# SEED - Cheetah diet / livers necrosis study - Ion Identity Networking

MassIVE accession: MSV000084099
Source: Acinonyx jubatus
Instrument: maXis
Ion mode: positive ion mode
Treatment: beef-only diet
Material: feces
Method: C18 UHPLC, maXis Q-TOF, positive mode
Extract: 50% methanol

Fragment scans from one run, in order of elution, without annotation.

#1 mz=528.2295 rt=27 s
mass/charge | I(rel)
429.194 | 5
396.185 | 6
264.145 | 14
247.136 | 13
246.134 | 100
228.124 | 29
223.072 | 12
218.136 | 14
200.130 | 35
195.077 | 8
189.087 | 15
182.121 | 5
133.048 | 14
132.106 | 7

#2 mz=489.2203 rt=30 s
mass/charge | I(rel)
322.141 | 9
294.144 | 11
232.144 | 3
224.074 | 11
223.072 | 100
196.077 | 3
195.078 | 41
132.066 | 17

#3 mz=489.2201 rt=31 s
mass/charge | I(rel)
323.142 | 4
322.136 | 5
294.146 | 8
232.145 | 4
224.075 | 11
223.072 | 100
213.087 | 6
195.077 | 43
179.082 | 3
166.087 | 5
132.065 | 15
120.081 | 9

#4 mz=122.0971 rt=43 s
mass/charge | I(rel)
106.074 | 8
106.051 | 5
105.071 | 100
105.046 | 26
104.059 | 11
103.055 | 77
95.049 | 21
80.057 | 3
79.055 | 30
78.043 | 6
77.039 | 58

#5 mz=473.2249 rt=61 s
mass/charge | I(rel)
322.140 | 5
294.146 | 13
232.144 | 5
224.074 | 14
223.072 | 100
213.088 | 5
196.079 | 6
195.077 | 74
166.049 | 3
133.077 | 4
116.071 | 19

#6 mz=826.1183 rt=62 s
mass/charge | I(rel)
623.034 | 11
622.028 | 100
621.945 | 3
205.096 | 12
189.072 | 4
188.071 | 24

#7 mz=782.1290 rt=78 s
mass/charge | I(rel)
622.028 | 18
162.111 | 3
161.108 | 18
145.084 | 14
144.081 | 100

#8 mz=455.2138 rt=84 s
mass/charge | I(rel)
322.139 | 7
294.145 | 10
232.142 | 4
224.076 | 12
223.071 | 100
196.080 | 10
195.077 | 76
166.049 | 3
116.071 | 13

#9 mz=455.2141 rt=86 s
mass/charge | I(rel)
322.140 | 3
294.144 | 8
232.144 | 4
224.073 | 16
223.072 | 100
213.089 | 3
196.079 | 8
195.077 | 85
166.052 | 4
161.070 | 4
116.071 | 16

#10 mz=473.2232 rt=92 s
mass/charge | I(rel)
323.139 | 4
322.143 | 9
294.144 | 7
241.081 | 4
224.075 | 18
223.074 | 100
213.089 | 8
199.110 | 4
196.079 | 8
195.076 | 67
171.074 | 4
149.072 | 6
116.072 | 24
70.067 | 4

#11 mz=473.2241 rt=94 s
mass/charge | I(rel)
323.145 | 5
322.139 | 7
295.140 | 5
294.144 | 14
276.138 | 5
232.148 | 5
224.076 | 21
223.071 | 100
213.090 | 5
196.081 | 4
195.078 | 59
166.051 | 6
122.060 | 8
116.072 | 21

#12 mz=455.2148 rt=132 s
mass/charge | I(rel)
322.139 | 11
312.153 | 3
295.150 | 4
294.143 | 12
232.148 | 5
224.074 | 12
223.072 | 100
213.090 | 5
196.078 | 9
195.077 | 61
184.060 | 6
140.069 | 4
122.060 | 5
116.072 | 18

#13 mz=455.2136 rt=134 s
mass/charge | I(rel)
322.138 | 14
295.146 | 3
294.145 | 7
224.074 | 12
223.072 | 100
196.080 | 11
195.077 | 66
116.071 | 12

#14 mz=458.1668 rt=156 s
mass/charge | I(rel)
415.197 | 6
216.146 | 5
215.140 | 30
179.070 | 6
178.058 | 19
177.056 | 100
173.093 | 9
169.134 | 5
145.029 | 21
129.102 | 8
128.072 | 8
116.071 | 13
86.098 | 5
70.068 | 5

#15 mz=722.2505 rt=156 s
mass/charge | I(rel)
574.203 | 6
441.138 | 15
310.100 | 11
309.097 | 50
291.080 | 6
290.120 | 7
273.077 | 6
247.101 | 6
231.136 | 7
213.124 | 6
207.067 | 9
178.059 | 11
177.055 | 100
128.070 | 6

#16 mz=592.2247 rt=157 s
mass/charge | I(rel)
441.134 | 8
311.111 | 4
309.099 | 11
225.126 | 5
179.069 | 24
178.061 | 8
177.054 | 100
173.093 | 9
145.030 | 5
137.060 | 13
136.077 | 5
130.050 | 5
120.083 | 4
86.059 | 4

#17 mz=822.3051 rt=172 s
mass/charge | I(rel)
822.305 | 14
820.409 | 12
573.186 | 11
442.147 | 11
441.140 | 11
310.103 | 13
309.096 | 61
199.108 | 7
189.092 | 13
177.055 | 100
174.096 | 9
173.094 | 34
169.095 | 11
126.055 | 8

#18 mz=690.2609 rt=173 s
mass/charge | I(rel)
690.263 | 5
558.218 | 3
441.139 | 10
311.109 | 4
309.098 | 20
179.070 | 12
178.058 | 10
177.055 | 100
173.092 | 4
145.028 | 4
137.060 | 4

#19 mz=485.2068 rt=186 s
mass/charge | I(rel)
322.140 | 7
294.144 | 12
224.075 | 11
223.072 | 100
196.081 | 5
195.077 | 50
116.071 | 11
70.067 | 5

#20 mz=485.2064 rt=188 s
mass/charge | I(rel)
322.140 | 11
294.144 | 13
232.147 | 4
224.074 | 16
223.072 | 100
201.121 | 4
197.081 | 4
196.079 | 6
195.076 | 67
177.056 | 4
173.130 | 6
116.071 | 16
86.098 | 7
70.066 | 8

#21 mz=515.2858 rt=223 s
mass/charge | I(rel)
456.162 | 3
331.142 | 4
272.067 | 7
271.061 | 100
226.125 | 5
225.124 | 21
211.106 | 6
180.103 | 11
148.003 | 7

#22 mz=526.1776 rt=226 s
mass/charge | I(rel)
521.172 | 5
505.161 | 12
504.164 | 27
503.161 | 100
487.150 | 5
486.155 | 14
485.151 | 60
423.207 | 7
405.197 | 7
387.185 | 11
369.174 | 5

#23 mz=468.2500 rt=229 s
mass/charge | I(rel)
468.247 | 7
466.284 | 5
345.176 | 19
344.173 | 100
343.165 | 17
286.164 | 5
285.159 | 14
271.145 | 5
177.057 | 4
156.078 | 4
110.071 | 5

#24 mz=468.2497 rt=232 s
mass/charge | I(rel)
468.253 | 7
466.280 | 6
345.175 | 26
344.172 | 100
343.165 | 17
286.163 | 5
285.159 | 14
271.147 | 5
177.055 | 5
156.075 | 12
110.072 | 4

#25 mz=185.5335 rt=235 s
mass/charge | I(rel)
183.031 | 9
181.064 | 16
174.026 | 100
169.065 | 4
165.021 | 35
160.031 | 6
156.015 | 20
153.074 | 4
152.062 | 12
147.011 | 17
140.014 | 5
138.006 | 5
137.024 | 10
118.043 | 5

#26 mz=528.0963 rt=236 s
mass/charge | I(rel)
342.236 | 7
295.053 | 5
293.013 | 4
283.044 | 19
278.049 | 8
277.047 | 100
274.039 | 13
255.068 | 16
235.107 | 4
229.159 | 4
183.150 | 4
148.006 | 3
129.106 | 3
120.080 | 5

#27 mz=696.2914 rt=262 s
mass/charge | I(rel)
598.075 | 7
597.070 | 16
580.063 | 10
579.059 | 26
363.039 | 11
345.028 | 9
327.018 | 6
309.008 | 8
272.063 | 14
271.061 | 100

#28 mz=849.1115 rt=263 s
mass/charge | I(rel)
598.073 | 27
597.070 | 69
581.063 | 7
580.062 | 37
579.059 | 100
464.281 | 8
444.032 | 7
364.044 | 8
363.039 | 42
345.028 | 38
327.018 | 24
309.008 | 20
272.065 | 17
271.060 | 86

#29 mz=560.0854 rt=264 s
mass/charge | I(rel)
364.040 | 3
363.038 | 30
346.035 | 3
345.029 | 25
327.017 | 20
310.013 | 4
309.008 | 18
294.047 | 4
293.042 | 49
272.064 | 18
271.060 | 100

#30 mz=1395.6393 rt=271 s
mass/charge | I(rel)
458.370 | 7
457.366 | 17
440.359 | 7
439.357 | 17
421.347 | 10
290.096 | 12
289.092 | 100
271.082 | 6
230.075 | 5
229.071 | 32
169.050 | 59
163.061 | 8
127.039 | 14
109.029 | 22

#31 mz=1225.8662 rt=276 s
mass/charge | I(rel)
817.581 | 4
799.570 | 4
391.285 | 10
375.281 | 4
374.277 | 26
373.274 | 100
356.267 | 12
355.264 | 47

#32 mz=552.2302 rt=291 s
mass/charge | I(rel)
527.199 | 14
512.209 | 21
511.205 | 56
509.190 | 18
494.193 | 24
493.193 | 78
431.245 | 29
429.233 | 19
414.239 | 27
413.237 | 100
411.219 | 39
396.231 | 21
395.226 | 77
393.210 | 28

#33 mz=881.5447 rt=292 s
mass/charge | I(rel)
529.209 | 5
511.203 | 11
493.194 | 9
397.272 | 4
375.281 | 6
374.279 | 26
373.274 | 79
360.221 | 7
358.281 | 6
357.279 | 17
356.265 | 25
355.264 | 100
337.256 | 12
247.169 | 5

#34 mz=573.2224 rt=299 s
mass/charge | I(rel)
450.145 | 4
449.142 | 30
448.138 | 100
291.169 | 4
284.063 | 4
283.060 | 24
180.104 | 4
166.086 | 27

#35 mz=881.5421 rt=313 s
mass/charge | I(rel)
391.284 | 4
375.284 | 5
374.277 | 21
373.274 | 75
358.282 | 14
357.278 | 54
356.267 | 26
355.263 | 100
339.269 | 4
337.254 | 4

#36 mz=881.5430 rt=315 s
mass/charge | I(rel)
391.284 | 4
375.284 | 5
374.277 | 19
373.274 | 71
358.282 | 15
357.279 | 55
356.267 | 25
355.264 | 100
339.269 | 5
337.254 | 4

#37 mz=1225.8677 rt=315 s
mass/charge | I(rel)
819.586 | 4
818.585 | 12
817.581 | 23
800.574 | 4
799.571 | 7
391.284 | 7
375.280 | 4
374.278 | 27
373.274 | 100
356.267 | 15
355.264 | 58

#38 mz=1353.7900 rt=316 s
mass/charge | I(rel)
881.542 | 11
802.586 | 8
801.584 | 16
784.577 | 10
783.575 | 19
765.562 | 5
391.284 | 14
375.287 | 11
374.277 | 25
373.274 | 100
358.282 | 14
357.279 | 62
356.266 | 11
355.263 | 56

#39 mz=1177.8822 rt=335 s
mass/charge | I(rel)
376.292 | 8
375.289 | 28
359.285 | 3
358.282 | 26
357.279 | 100
339.268 | 6

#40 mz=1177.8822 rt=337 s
mass/charge | I(rel)
376.293 | 7
375.289 | 26
359.286 | 4
358.283 | 26
357.279 | 100
339.269 | 5

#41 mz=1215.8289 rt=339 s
mass/charge | I(rel)
1215.828 | 3
826.547 | 3
825.545 | 14
824.541 | 52
823.539 | 100
821.524 | 3
805.528 | 5

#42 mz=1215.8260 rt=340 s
mass/charge | I(rel)
838.522 | 5
837.510 | 3
827.535 | 4
826.529 | 13
825.524 | 29
824.518 | 8
823.525 | 22
822.523 | 48
821.518 | 100
820.510 | 91
819.506 | 79
436.250 | 8
435.248 | 30

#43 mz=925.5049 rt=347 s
mass/charge | I(rel)
599.391 | 7
424.366 | 36
423.362 | 100
406.354 | 7
405.351 | 27
365.321 | 10
217.195 | 13
203.179 | 12
201.164 | 8
163.061 | 9
159.030 | 6
145.050 | 36
141.019 | 21
127.039 | 17

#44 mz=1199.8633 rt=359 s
mass/charge | I(rel)
808.575 | 10
807.572 | 19
434.296 | 3
433.292 | 13
417.289 | 4
416.285 | 26
415.282 | 100

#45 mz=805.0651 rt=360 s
mass/charge | I(rel)
608.919 | 4
608.418 | 5
433.292 | 13
416.285 | 20
415.282 | 100
358.282 | 9
357.279 | 33

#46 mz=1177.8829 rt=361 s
mass/charge | I(rel)
787.598 | 4
786.594 | 16
785.591 | 27
768.584 | 3
767.580 | 6
393.300 | 4
376.292 | 10
375.289 | 39
359.285 | 7
358.282 | 58
357.279 | 100
340.272 | 4
339.268 | 15

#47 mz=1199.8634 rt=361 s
mass/charge | I(rel)
808.576 | 10
807.573 | 18
434.296 | 3
433.292 | 13
417.288 | 4
416.285 | 26
415.282 | 100

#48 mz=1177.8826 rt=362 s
mass/charge | I(rel)
786.594 | 8
785.590 | 14
376.293 | 5
375.289 | 20
359.285 | 4
358.282 | 32
357.279 | 100
339.268 | 8

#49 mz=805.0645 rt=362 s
mass/charge | I(rel)
608.919 | 4
608.416 | 5
433.292 | 14
416.285 | 19
415.282 | 100
414.270 | 9
413.266 | 34
358.283 | 9
357.279 | 33

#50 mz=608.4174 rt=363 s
mass/charge | I(rel)
467.267 | 15
450.261 | 11
449.257 | 34
448.245 | 5
447.242 | 17
432.251 | 8
431.247 | 33
429.231 | 16
413.238 | 7
359.286 | 5
358.282 | 27
357.278 | 100
339.268 | 6
215.180 | 5

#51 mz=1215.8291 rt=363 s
mass/charge | I(rel)
825.544 | 15
824.541 | 50
823.537 | 100
822.527 | 15
821.523 | 27
449.258 | 3
431.251 | 6
357.277 | 3

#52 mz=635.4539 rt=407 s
mass/charge | I(rel)
635.454 | 10
373.227 | 8
357.220 | 3
356.219 | 21
355.216 | 100
338.209 | 15
337.205 | 74
319.195 | 6
261.101 | 6
243.091 | 4

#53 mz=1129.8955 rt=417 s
mass/charge | I(rel)
361.301 | 3
360.298 | 27
359.294 | 100
341.284 | 13
323.274 | 5

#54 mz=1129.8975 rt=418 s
mass/charge | I(rel)
361.301 | 3
360.298 | 26
359.294 | 100
342.287 | 3
341.284 | 14
323.273 | 4
249.185 | 4
245.227 | 3
223.170 | 3
209.154 | 3
195.139 | 3
149.133 | 4

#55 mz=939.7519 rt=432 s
mass/charge | I(rel)
641.492 | 10
640.490 | 40
639.486 | 100
375.242 | 14
358.236 | 6
357.231 | 28
345.238 | 12
339.221 | 13

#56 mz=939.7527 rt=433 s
mass/charge | I(rel)
641.490 | 10
640.490 | 39
639.487 | 100
376.244 | 4
375.243 | 16
358.234 | 7
357.232 | 33
345.236 | 10
339.221 | 14

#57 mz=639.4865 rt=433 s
mass/charge | I(rel)
639.483 | 16
376.246 | 13
375.241 | 50
358.238 | 16
357.232 | 99
345.239 | 6
340.224 | 16
339.221 | 100
322.215 | 5
321.212 | 26
313.272 | 6
311.298 | 10
283.265 | 11

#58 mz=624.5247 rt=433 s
mass/charge | I(rel)
622.027 | 100
558.014 | 4
540.005 | 13
477.988 | 4

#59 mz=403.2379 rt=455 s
mass/charge | I(rel)
403.238 | 30
388.215 | 8
387.208 | 9
374.193 | 10
373.189 | 50
312.298 | 39
311.294 | 100
228.139 | 38
213.116 | 11
202.123 | 20
189.110 | 9
188.106 | 28
174.092 | 18
173.084 | 9

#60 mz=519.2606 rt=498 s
mass/charge | I(rel)
519.259 | 100
517.370 | 5
364.178 | 6
363.170 | 15
307.108 | 7
251.044 | 4

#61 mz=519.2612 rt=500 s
mass/charge | I(rel)
519.260 | 100
517.374 | 6
419.235 | 4
364.173 | 5
363.169 | 8
308.115 | 3
307.108 | 6
251.050 | 5

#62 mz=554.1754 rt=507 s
mass/charge | I(rel)
551.631 | 53
550.630 | 17
371.100 | 17
357.065 | 17
356.069 | 30
355.069 | 100
299.064 | 47
285.009 | 35
281.052 | 13
267.000 | 22
225.045 | 39
224.063 | 16
223.064 | 70
207.030 | 20

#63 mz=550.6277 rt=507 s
mass/charge | I(rel)
550.628 | 100
371.100 | 5
359.031 | 5
356.072 | 6
355.069 | 30
311.293 | 7
299.062 | 14
285.011 | 16
281.054 | 11
267.002 | 4
225.042 | 15
223.064 | 25
207.034 | 5
73.047 | 4

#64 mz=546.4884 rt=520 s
mass/charge | I(rel)
546.491 | 100
528.474 | 19

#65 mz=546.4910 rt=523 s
mass/charge | I(rel)
546.486 | 100
528.477 | 55

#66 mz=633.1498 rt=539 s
mass/charge | I(rel)
633.150 | 100
361.025 | 3
358.067 | 4
357.066 | 12
356.071 | 10
355.069 | 6
301.064 | 4
300.066 | 3
287.006 | 4
285.010 | 2
283.052 | 2
225.047 | 4
224.065 | 3
223.066 | 6

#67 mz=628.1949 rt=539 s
mass/charge | I(rel)
429.089 | 12
371.101 | 19
359.030 | 22
357.069 | 17
356.072 | 36
355.070 | 100
341.018 | 11
299.063 | 41
285.010 | 27
281.052 | 17
266.999 | 19
225.044 | 22
224.064 | 12
223.064 | 48

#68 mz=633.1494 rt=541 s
mass/charge | I(rel)
633.148 | 100
373.101 | 3
358.072 | 3
357.071 | 12
356.068 | 5
355.070 | 7
301.061 | 5
299.065 | 5
287.006 | 4
285.009 | 4
283.051 | 3
267.997 | 3
225.060 | 4
223.063 | 10

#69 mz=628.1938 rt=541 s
mass/charge | I(rel)
371.101 | 15
359.028 | 21
357.068 | 19
356.071 | 36
355.070 | 100
341.019 | 11
300.064 | 12
299.062 | 42
285.011 | 42
281.052 | 18
266.999 | 15
225.046 | 21
224.065 | 13
223.063 | 54

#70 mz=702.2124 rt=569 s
mass/charge | I(rel)
429.089 | 22
371.102 | 19
359.028 | 48
357.066 | 22
356.071 | 39
355.070 | 100
341.018 | 19
300.065 | 13
299.064 | 41
285.008 | 29
281.051 | 20
267.000 | 17
223.064 | 34
149.045 | 15

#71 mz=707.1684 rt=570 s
mass/charge | I(rel)
707.168 | 100
432.088 | 2
431.086 | 3
361.027 | 4
359.029 | 2
357.069 | 10
356.072 | 5
355.071 | 5
301.059 | 3
300.064 | 3
299.060 | 3
287.006 | 3
224.065 | 3
223.064 | 4

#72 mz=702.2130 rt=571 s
mass/charge | I(rel)
429.088 | 17
371.102 | 25
359.029 | 38
357.068 | 18
356.072 | 22
355.070 | 100
341.022 | 13
300.063 | 16
299.062 | 35
285.011 | 30
281.051 | 12
267.002 | 12
225.043 | 17
223.065 | 43

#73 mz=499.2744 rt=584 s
mass/charge | I(rel)
499.275 | 100
497.390 | 6
162.909 | 5

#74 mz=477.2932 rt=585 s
mass/charge | I(rel)
474.344 | 5
421.232 | 5
366.171 | 9
365.165 | 27
363.172 | 9
310.115 | 7
309.107 | 68
307.112 | 11
271.055 | 14
254.044 | 12
253.044 | 100
147.117 | 12
140.071 | 7
91.056 | 8

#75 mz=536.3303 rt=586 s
mass/charge | I(rel)
500.269 | 6
499.273 | 20
421.233 | 8
383.180 | 6
366.165 | 13
365.168 | 79
355.068 | 7
318.791 | 7
309.107 | 53
299.308 | 19
283.281 | 17
282.278 | 100
281.295 | 16
253.044 | 33

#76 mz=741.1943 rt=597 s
mass/charge | I(rel)
415.038 | 32
360.030 | 20
359.028 | 48
355.070 | 25
344.978 | 18
341.018 | 27
300.064 | 30
299.062 | 100
281.053 | 48
239.095 | 29
225.042 | 18
221.086 | 23
167.055 | 23
149.045 | 41

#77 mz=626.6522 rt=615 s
mass/charge | I(rel)
625.039 | 15
624.035 | 59
623.033 | 100
541.008 | 13
478.997 | 10
477.999 | 5
394.976 | 6
393.974 | 6
353.962 | 4
331.962 | 5
289.946 | 5
207.034 | 6
190.903 | 9
113.059 | 4

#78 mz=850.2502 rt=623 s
mass/charge | I(rel)
445.122 | 11
429.089 | 26
372.103 | 12
371.101 | 37
359.031 | 29
357.069 | 19
356.071 | 31
355.071 | 100
341.017 | 17
299.063 | 28
297.082 | 12
285.011 | 11
281.049 | 15
223.064 | 21

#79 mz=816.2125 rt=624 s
mass/charge | I(rel)
415.037 | 22
359.029 | 31
357.069 | 25
356.071 | 37
355.070 | 100
299.061 | 46
285.010 | 26
281.054 | 32
239.095 | 41
225.044 | 21
221.085 | 29
167.056 | 12
149.045 | 16
147.067 | 13

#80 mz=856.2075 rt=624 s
mass/charge | I(rel)
856.208 | 100
431.091 | 8
373.104 | 12
372.103 | 8
371.099 | 11
361.025 | 8
359.030 | 12
358.071 | 15
357.069 | 38
356.070 | 28
355.073 | 31
343.015 | 11
301.059 | 12
299.067 | 9

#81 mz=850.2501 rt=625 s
mass/charge | I(rel)
445.121 | 11
429.089 | 20
372.104 | 12
371.101 | 30
360.028 | 9
359.028 | 31
357.068 | 19
356.071 | 34
355.070 | 100
341.018 | 14
299.063 | 25
285.012 | 14
281.051 | 15
223.064 | 20

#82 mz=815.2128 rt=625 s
mass/charge | I(rel)
415.038 | 17
359.028 | 31
357.068 | 21
356.072 | 31
355.071 | 100
341.019 | 16
299.063 | 48
285.007 | 17
281.052 | 33
239.096 | 32
225.043 | 20
221.084 | 24
167.056 | 14
149.045 | 27

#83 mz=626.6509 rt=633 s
mass/charge | I(rel)
624.034 | 63
623.031 | 100
622.019 | 8
560.019 | 5
559.022 | 7
541.004 | 14
540.006 | 5
514.264 | 6
513.251 | 9
478.991 | 11
355.070 | 8
319.224 | 5
297.276 | 7
190.907 | 5

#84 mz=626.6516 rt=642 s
mass/charge | I(rel)
625.035 | 12
624.034 | 69
623.032 | 100
622.033 | 9
559.020 | 8
541.009 | 10
478.998 | 10
416.978 | 7
413.982 | 7
355.071 | 13
331.958 | 6
269.940 | 8
225.042 | 6
190.900 | 11

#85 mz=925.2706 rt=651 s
mass/charge | I(rel)
445.118 | 21
430.090 | 19
429.089 | 32
373.098 | 11
372.102 | 18
371.101 | 38
359.029 | 28
357.066 | 19
356.071 | 33
355.071 | 100
341.019 | 18
299.063 | 26
281.051 | 11
223.063 | 18

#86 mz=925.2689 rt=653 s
mass/charge | I(rel)
445.122 | 12
430.089 | 17
429.089 | 32
373.094 | 14
372.101 | 19
371.102 | 40
359.030 | 28
357.068 | 19
356.070 | 36
355.071 | 100
341.018 | 15
299.062 | 26
281.052 | 18
223.063 | 18

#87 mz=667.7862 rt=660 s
mass/charge | I(rel)
667.789 | 100
623.125 | 5
467.313 | 5
311.296 | 24
284.813 | 7
190.902 | 7

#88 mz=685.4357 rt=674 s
mass/charge | I(rel)
685.583 | 1
685.436 | 100

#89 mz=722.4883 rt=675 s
mass/charge | I(rel)
686.438 | 30
685.436 | 100
664.455 | 3
663.451 | 8
608.388 | 4
607.390 | 11
552.329 | 5
551.330 | 11
496.270 | 4
495.266 | 11

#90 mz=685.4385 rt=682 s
mass/charge | I(rel)
685.434 | 100
447.290 | 6

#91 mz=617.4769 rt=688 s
mass/charge | I(rel)
615.584 | 13
561.529 | 6
560.520 | 29
560.463 | 4
559.517 | 100
559.436 | 5
558.015 | 6
540.010 | 10
539.954 | 3
477.990 | 10
475.995 | 9
415.969 | 4
